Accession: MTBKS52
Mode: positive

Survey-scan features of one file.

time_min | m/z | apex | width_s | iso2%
17.67 | 581.413 | 1.5e1 | 5 | -
17.67 | 673.840 | 6.5e1 | 4 | -
17.67 | 809.790 | 5.8e1 | 10 | -
17.67 | 1246.652 | 5.6e1 | 3 | -
17.67 | 568.535 | 5.6e1 | 8 | -
17.67 | 1022.572 | 3.7e1 | 5 | -
17.67 | 1285.655 | 2.3e1 | 5 | -
17.67 | 227.945 | 1.6e1 | 4 | -
17.68 | 1042.710 | 7.4e1 | 10 | -
17.68 | 938.687 | 5.6e1 | 8 | -
17.68 | 870.704 | 5.3e1 | 13 | -
17.68 | 655.545 | 4.8e1 | 7 | -
17.68 | 877.773 | 4.4e1 | 5 | -
17.68 | 683.563 | 2.6e1 | 3 | -
17.68 | 635.837 | 2.3e1 | 6 | -
17.68 | 1686.481 | 1.5e1 | 5 | -
17.69 | 662.596 | 8.3e1 | 3 | -
17.69 | 741.821 | 6.4e1 | 7 | -
17.69 | 638.605 | 6.3e1 | 5 | -
17.69 | 1110.682 | 6.2e1 | 10 | -
17.69 | 1249.618 | 2.9e1 | 5 | -
17.69 | 585.461 | 2.9e1 | 8 | -
17.69 | 546.463 | 2.9e1 | 6 | -
17.69 | 1217.698 | 2.6e1 | 4 | -
17.69 | 786.761 | 1.8e1 | 3 | -
17.70 | 469.891 | 7.2e1 | 8 | -
17.70 | 652.599 | 6.2e1 | 6 | -
17.70 | 605.850 | 6.1e1 | 12 | -
17.70 | 684.581 | 5.1e1 | 5 | -
17.70 | 945.743 | 4.8e1 | 5 | -
17.70 | 1006.657 | 4.6e1 | 11 | -
17.70 | 627.516 | 4.0e1 | 4 | -
17.70 | 673.574 | 3.7e1 | 5 | -
17.70 | 1221.635 | 3.5e1 | 8 | -
17.70 | 611.579 | 2.9e1 | 6 | -
17.70 | 537.476 | 2.8e1 | 8 | -
17.70 | 766.653 | 2.0e1 | 6 | -
17.70 | 738.589 | 1.9e1 | 5 | -
17.70 | 505.411 | 1.6e1 | 4 | -
17.71 | 469.898 | 8.0e1 | 6 | -
